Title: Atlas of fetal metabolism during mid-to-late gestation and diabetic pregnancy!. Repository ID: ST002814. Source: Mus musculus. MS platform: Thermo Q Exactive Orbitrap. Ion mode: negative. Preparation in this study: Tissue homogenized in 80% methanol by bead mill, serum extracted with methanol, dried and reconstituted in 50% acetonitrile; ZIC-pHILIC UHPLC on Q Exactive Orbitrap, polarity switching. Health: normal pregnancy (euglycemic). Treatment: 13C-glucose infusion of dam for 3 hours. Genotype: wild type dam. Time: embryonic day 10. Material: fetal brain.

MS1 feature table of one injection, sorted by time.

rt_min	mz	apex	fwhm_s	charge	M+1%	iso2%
8.50	443.0440	1.7e5	19	-	-	-
8.50	654.0798	9.8e4	12	-	-	-
8.50	171.0396	9.5e4	22	-	-	-
8.50	289.9935	9.3e4	19	-	-	-
8.50	248.0398	9.1e4	28	-	-	-
8.50	253.0487	6.8e4	25	-	-	-
8.50	367.0502	6.8e4	15	-	-	-
8.50	80.9635	6.7e4	19	-	-	-
8.50	606.1221	6.0e4	19	-	-	-
8.50	189.0500	4.9e4	19	-	-	-
8.50	305.5419	4.7e4	19	-	-	-
8.50	534.0615	3.7e4	12	-	-	-
8.50	515.0523	3.6e4	19	-	-	-
8.50	102.9685	3.2e4	12	-	-	-
8.50	88.0104	3.2e4	31	-	-	-
8.50	191.0495	2.9e4	25	-	-	-
8.50	188.0184	2.7e4	19	-	-	-
8.50	388.0705	2.6e4	12	-	-	-
8.50	172.0962	2.4e4	198	-	-	-
8.55	612.0911	2.7e5	19	1	30	16
8.55	611.0876	2.2e5	19	-	-	-
8.55	176.0265	2.1e5	19	-	-	-
8.55	613.1365	1.9e5	19	1	22	-
8.55	122.0230	1.8e5	25	-	-	-
8.55	361.0160	1.6e5	16	-	-	-
8.55	210.0371	1.3e5	19	-	-	-
8.55	379.0265	1.2e5	13	-	-	-
8.55	177.0301	1.1e5	19	-	-	-
8.55	168.9891	1.1e5	22	-	-	-
8.55	209.9475	9.5e4	13	-	-	-
8.55	637.0548	8.8e4	16	-	-	-
8.55	210.0587	7.3e4	22	-	-	-
8.55	385.0611	6.7e4	22	-	-	-
8.55	182.9342	6.2e4	99	-	-	-
8.55	210.1067	6.0e4	19	-	-	-
8.55	210.0136	5.9e4	16	-	-	-
8.55	210.0488	5.3e4	13	-	-	-
8.55	508.0585	5.2e4	15	1	46	-
8.55	210.0074	4.9e4	19	-	-	-
8.55	839.0882	4.3e4	19	-	-	-
8.55	305.0404	4.2e4	19	-	-	-
8.55	120.0276	4.2e4	16	-	-	-
8.55	210.0685	4.1e4	12	-	-	-
8.55	181.0434	3.4e4	19	-	-	-
8.55	243.0861	2.9e4	19	-	-	-
8.55	288.0044	2.7e4	22	-	-	-
8.55	90.0172	2.6e4	13	-	-	-
8.55	169.0853	2.3e4	25	-	-	-
8.55	91.0294	2.2e4	22	-	-	-
8.55	204.9973	2.1e4	16	-	-	-
8.60	190.0163	2.7e5	25	-	-	-
8.60	243.0261	2.5e5	19	-	-	-
8.60	273.0369	2.5e5	22	1	12	-
8.60	562.0804	2.2e5	13	-	-	-
8.60	149.0349	1.6e5	19	-	-	-
8.60	115.0487	8.0e4	25	-	-	-
8.60	233.0766	6.4e4	25	-	-	-
8.60	429.0303	6.1e4	22	-	-	-
8.60	168.0483	5.9e4	62	-	-	-
8.60	628.0535	5.2e4	22	-	-	-
8.60	400.0534	4.4e4	15	-	-	-
8.60	260.9921	4.2e4	16	-	-	-
8.60	431.0355	3.4e4	35	-	-	-
8.60	131.0243	2.9e4	25	-	-	-
8.60	171.9990	2.4e4	13	-	-	-
8.66	113.0227	1.5e5	37	-	-	-
8.66	398.1282	1.4e5	22	1	14	-
8.66	163.0231	1.4e5	60	-	-	-
8.66	373.0276	1.2e5	13	-	-	-
8.66	193.0266	5.4e4	19	-	-	-
8.66	115.0294	5.1e4	13	-	-	-
8.66	465.9985	4.4e4	16	-	-	-
8.66	114.0261	2.6e4	16	-	-	-
8.66	240.0613	2.0e4	13	-	-	-
8.66	100.0208	1.8e4	25	-	-	-
8.66	280.0117	1.7e4	32	-	-	-
8.66	102.0624	1.6e4	13	-	-	-
8.71	303.0113	2.1e5	13	-	-	-
8.71	140.0284	2.0e5	16	-	-	-
8.71	219.9765	2.0e5	25	-	-	-
8.71	140.0041	1.8e5	13	-	-	-
8.71	239.0329	1.7e5	19	-	-	-
8.71	103.0293	1.5e5	10	-	-	-
8.71	161.9920	1.4e5	16	-	-	-
8.71	351.0978	9.7e4	13	-	-	-
8.71	139.9910	9.3e4	29	-	-	-
8.71	295.0798	8.8e4	13	-	-	-
8.71	260.0875	8.1e4	16	-	-	-
8.71	177.0389	7.3e4	19	-	-	-
8.71	140.0026	6.7e4	13	-	-	-
8.71	202.0705	6.5e4	41	-	-	-
8.71	323.0760	6.1e4	13	-	-	-
8.71	180.0028	4.1e4	16	-	-	-
8.71	223.9925	4.1e4	16	-	-	-
8.71	247.0640	3.0e4	16	-	-	-
8.71	144.9911	2.8e4	13	-	-	-
8.71	246.0241	2.7e4	16	-	-	-
8.71	184.9872	2.2e4	82	-	-	-
8.76	193.0337	2.3e5	19	-	-	-
8.76	140.0156	1.6e5	16	-	-	-
8.76	139.9928	1.5e5	16	-	-	-
8.76	139.9668	8.5e4	16	-	-	-
8.76	141.0072	8.2e4	19	-	-	-
8.76	264.0348	7.6e4	16	-	-	-
8.76	160.0231	6.7e4	65	-	-	-
8.76	219.0606	6.2e4	16	-	-	-
8.76	167.0081	5.0e4	16	-	-	-
8.76	454.5689	4.9e4	19	2	47	-
8.76	139.9868	4.7e4	16	-	-	-
8.76	120.0185	4.6e4	16	-	-	-
8.76	172.0234	4.1e4	44	-	-	-
8.76	123.0182	3.7e4	22	-	-	-
8.81	308.0033	1.3e5	10	-	-	-
8.81	259.9693	1.2e5	10	-	-	-
8.81	266.0868	1.1e5	19	-	-	-
8.81	144.9939	7.4e4	13	-	-	-
8.81	140.0325	5.0e4	16	-	-	-
8.81	347.0380	4.8e4	16	-	-	-
8.81	231.0260	2.9e4	13	-	-	-
8.81	131.0697	1.9e4	31	-	-	-
8.87	770.9114	1.5e5	10	-	-	-
8.87	395.9985	1.4e5	13	-	-	-
8.87	140.0166	8.7e4	16	-	-	-
8.87	523.9956	6.3e4	16	-	-	-
8.87	274.1396	6.0e4	25	-	-	-
8.87	414.0088	5.2e4	10	-	-	-
8.87	96.9528	5.0e4	19	-	-	-
8.87	651.8749	4.8e4	29	-	-	-
8.87	78.9489	4.5e4	25	-	-	-
8.92	333.0575	2.8e5	22	1	10	-
8.92	96.9548	2.6e5	19	-	-	-
8.92	96.9420	2.4e5	13	-	-	-
8.92	727.8697	2.2e5	16	-	-	-
8.92	322.0429	1.7e5	19	-	-	-
8.92	229.0104	1.3e5	22	-	-	-
8.92	194.9082	1.3e5	22	-	-	-
8.92	182.0079	1.1e5	32	-	-	-
8.92	280.0340	8.9e4	22	-	-	-
8.92	196.8931	8.4e4	45	-	-	-
8.92	252.0378	8.2e4	29	-	-	-
8.92	176.9077	7.9e4	19	-	-	-
8.92	96.9756	7.9e4	26	-	-	-
8.92	386.9715	6.0e4	16	-	-	-
8.92	404.0509	5.8e4	48	-	-	-
8.92	292.8545	5.5e4	22	-	-	-
8.92	364.0637	4.1e4	22	-	-	-
8.92	336.0600	2.7e4	13	-	-	-
8.92	555.8620	2.6e4	19	-	-	-
8.92	125.0339	1.8e4	63	-	-	-
8.92	185.0554	1.7e4	32	-	-	-
8.97	118.9498	1.8e5	42	-	-	-
8.97	135.9433	1.4e5	75	-	-	-
8.97	825.8463	1.2e5	13	-	-	-
8.97	326.9868	9.2e4	16	-	-	-
8.97	923.8218	7.6e4	13	-	-	-
8.97	198.9161	7.3e4	48	-	-	-
8.97	420.0192	7.2e4	13	-	-	-
8.97	406.0319	6.9e4	45	-	-	-
8.97	137.9388	6.7e4	32	-	-	-
8.97	73.2305	6.4e4	22	-	-	-
8.97	490.8786	5.6e4	22	-	-	-
8.97	220.8823	5.5e4	22	-	-	-
8.97	136.9478	5.4e4	29	-	-	-
8.97	853.3122	5.0e4	13	-	-	-
8.97	804.3246	4.9e4	13	-	-	-
8.97	180.9504	4.7e4	45	-	-	-
8.97	79.9648	4.2e4	22	-	-	-
8.97	902.3021	4.1e4	13	-	-	-
8.97	749.8501	4.0e4	32	-	-	-
8.97	742.3289	3.7e4	16	-	-	-
8.97	300.8487	3.2e4	16	-	-	-
8.97	314.8913	2.8e4	32	-	-	-
8.97	157.0600	2.7e4	235	-	-	-
8.97	132.9445	2.4e4	16	-	-	-
8.97	182.9285	2.3e4	25	-	-	-
8.97	232.8921	2.0e4	16	-	-	-
8.97	246.9604	1.9e4	38	-	-	-
8.97	199.0959	1.6e4	48	-	-	-
9.03	195.0182	2.5e5	16	-	-	-
9.03	308.0559	1.9e5	45	-	-	-
9.03	684.8275	1.9e5	22	-	-	-
9.03	96.9636	1.9e5	26	-	-	-
9.03	194.8739	1.8e5	19	-	-	-
9.03	96.9743	1.8e5	19	-	-	-
9.03	292.9049	1.8e5	22	-	-	-
9.03	140.9156	1.6e5	19	-	-	-
9.03	96.9627	1.4e5	23	-	-	-
9.03	292.9082	1.4e5	19	-	-	-
9.03	96.9599	1.4e5	22	-	-	-
9.03	292.9743	1.2e5	22	-	-	-
9.03	292.8640	1.1e5	19	-	-	-
9.03	194.9626	1.0e5	16	-	-	-
9.03	782.8045	9.6e4	19	-	-	-
9.03	117.0082	9.5e4	10	-	-	-
9.03	136.9604	8.5e4	39	-	-	-
9.03	238.8928	7.0e4	19	-	-	-
9.03	122.9051	6.5e4	22	-	-	-
9.03	176.9966	6.4e4	16	-	-	-
9.03	880.7800	6.3e4	16	-	-	-
9.03	489.9908	6.1e4	22	-	-	-
